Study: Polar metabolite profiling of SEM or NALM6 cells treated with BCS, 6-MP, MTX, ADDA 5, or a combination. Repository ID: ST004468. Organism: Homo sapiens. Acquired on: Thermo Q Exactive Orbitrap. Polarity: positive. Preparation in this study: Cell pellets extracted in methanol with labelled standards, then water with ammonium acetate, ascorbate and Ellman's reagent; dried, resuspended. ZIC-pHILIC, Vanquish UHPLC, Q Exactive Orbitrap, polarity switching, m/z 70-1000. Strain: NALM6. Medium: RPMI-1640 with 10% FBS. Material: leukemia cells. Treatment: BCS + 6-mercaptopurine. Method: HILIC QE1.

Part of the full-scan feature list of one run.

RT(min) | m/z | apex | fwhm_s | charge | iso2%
7.55 | 143.045 | 5.7e5 | 16 | - | -
7.55 | 149.034 | 4.7e5 | 14 | - | -
7.55 | 275.076 | 4.7e5 | 13 | - | -
7.55 | 244.093 | 4.4e5 | 18 | - | -
7.55 | 293.086 | 4.2e5 | 27 | - | -
7.55 | 208.045 | 4.2e5 | 22 | - | -
7.55 | 115.050 | 3.7e5 | 19 | - | -
7.55 | 261.060 | 3.2e5 | 14 | - | -
7.55 | 335.037 | 3.1e5 | 18 | - | -
7.55 | 111.019 | 2.9e5 | 16 | - | -
7.55 | 239.139 | 2.5e5 | 39 | - | -
7.55 | 237.108 | 2.4e5 | 19 | - | -
7.55 | 197.044 | 2.2e5 | 22 | - | -
7.55 | 240.107 | 2.2e5 | 18 | - | -
7.55 | 243.049 | 2.1e5 | 13 | - | -
7.55 | 258.222 | 2.1e5 | 10 | - | -
7.55 | 380.118 | 2.0e5 | 22 | - | -
7.55 | 141.029 | 1.9e5 | 19 | - | -
7.55 | 402.114 | 1.9e5 | 61 | - | -
7.55 | 360.092 | 1.4e5 | 19 | - | -
7.55 | 286.055 | 1.4e5 | 16 | - | -
7.55 | 345.092 | 1.3e5 | 24 | - | -
7.55 | 333.129 | 1.2e5 | 8 | - | -
7.55 | 347.108 | 1.1e5 | 21 | - | -
7.57 | 446.053 | 9.3e5 | 16 | - | -
7.57 | 444.056 | 8.2e5 | 16 | - | -
7.57 | 212.102 | 7.4e5 | 13 | - | -
7.57 | 499.056 | 6.5e5 | 14 | - | -
7.57 | 760.584 | 6.3e5 | 14 | 1 | -
7.57 | 129.066 | 5.7e5 | 10 | - | -
7.57 | 258.061 | 5.6e5 | 19 | - | -
7.57 | 189.196 | 5.3e5 | 21 | - | -
7.57 | 448.050 | 5.3e5 | 18 | - | -
7.57 | 233.084 | 4.9e5 | 18 | - | -
7.57 | 159.076 | 4.7e5 | 19 | - | -
7.57 | 497.059 | 4.6e5 | 16 | - | -
7.57 | 408.113 | 4.4e5 | 22 | - | -
7.57 | 198.076 | 4.0e5 | 11 | - | -
7.57 | 124.999 | 4.0e5 | 8 | - | -
7.57 | 256.103 | 4.0e5 | 14 | - | -
7.57 | 501.054 | 3.7e5 | 18 | - | -
7.57 | 393.049 | 3.6e5 | 16 | - | -
7.57 | 442.059 | 3.6e5 | 16 | - | -
7.57 | 707.075 | 3.3e5 | 16 | - | -
7.57 | 309.128 | 3.3e5 | 18 | - | -
7.57 | 396.198 | 3.0e5 | 10 | - | -
7.57 | 461.206 | 2.9e5 | 24 | - | -
7.57 | 307.113 | 2.8e5 | 27 | - | -
7.57 | 396.113 | 2.4e5 | 18 | - | -
7.57 | 300.069 | 2.4e5 | 40 | - | -
7.57 | 450.047 | 2.3e5 | 13 | - | -
7.57 | 120.044 | 2.1e5 | 35 | - | -
7.57 | 238.082 | 2.0e5 | 13 | - | -
7.57 | 373.124 | 1.8e5 | 16 | - | -
7.57 | 272.076 | 1.8e5 | 8 | - | -
7.57 | 255.108 | 1.8e5 | 37 | - | -
7.57 | 393.102 | 1.8e5 | 19 | - | -
7.57 | 317.097 | 1.5e5 | 22 | - | -
7.57 | 128.070 | 1.4e5 | 14 | - | -
7.57 | 194.052 | 1.3e5 | 10 | - | -
7.57 | 158.165 | 1.3e5 | 11 | - | -
7.57 | 356.167 | 1.2e5 | 37 | - | -
7.60 | 158.154 | 9.3e5 | 18 | - | -
7.60 | 253.118 | 4.9e5 | 16 | - | -
7.60 | 721.506 | 4.5e5 | 16 | 1 | -
7.60 | 132.083 | 4.1e5 | 18 | - | -
7.60 | 433.108 | 3.9e5 | 16 | - | -
7.60 | 290.086 | 3.5e5 | 21 | - | -
7.60 | 189.087 | 3.3e5 | 8 | - | -
7.60 | 383.012 | 3.0e5 | 11 | - | -
7.60 | 223.092 | 2.8e5 | 14 | - | -
7.60 | 267.118 | 2.6e5 | 19 | - | -
7.60 | 177.087 | 2.3e5 | 19 | - | -
7.60 | 362.083 | 2.1e5 | 26 | - | -
7.60 | 132.116 | 2.0e5 | 16 | - | -
7.60 | 353.118 | 2.0e5 | 22 | - | -
7.60 | 178.122 | 1.9e5 | 24 | - | -
7.60 | 581.993 | 1.9e5 | 16 | - | -
7.60 | 213.048 | 1.8e5 | 10 | - | -
7.60 | 273.119 | 1.8e5 | 8 | - | -
7.60 | 428.093 | 1.6e5 | 21 | - | -
7.60 | 228.110 | 1.6e5 | 13 | - | -
7.60 | 378.150 | 1.5e5 | 13 | - | -
7.60 | 182.190 | 1.3e5 | 21 | - | -
7.63 | 141.999 | 6.6e5 | 14 | - | -
7.63 | 113.034 | 5.6e5 | 18 | - | -
7.63 | 391.134 | 3.0e5 | 22 | - | -
7.63 | 407.129 | 2.5e5 | 22 | - | -
7.63 | 686.097 | 2.3e5 | 21 | - | -
7.63 | 284.106 | 2.1e5 | 8 | - | -
7.63 | 423.124 | 1.9e5 | 18 | - | -
7.63 | 123.988 | 1.6e5 | 13 | - | -
7.65 | 355.068 | 2.8e5 | 35 | - | -
7.65 | 143.081 | 1.3e5 | 19 | - | -
7.65 | 151.086 | 1.3e5 | 192 | - | -
7.68 | 374.130 | 3.0e5 | 13 | - | -
7.68 | 255.060 | 1.7e5 | 19 | - | -
7.68 | 276.195 | 7.5e4 | 6 | - | -
7.71 | 157.060 | 7.3e5 | 24 | - | -
7.71 | 419.081 | 3.6e5 | 29 | - | -
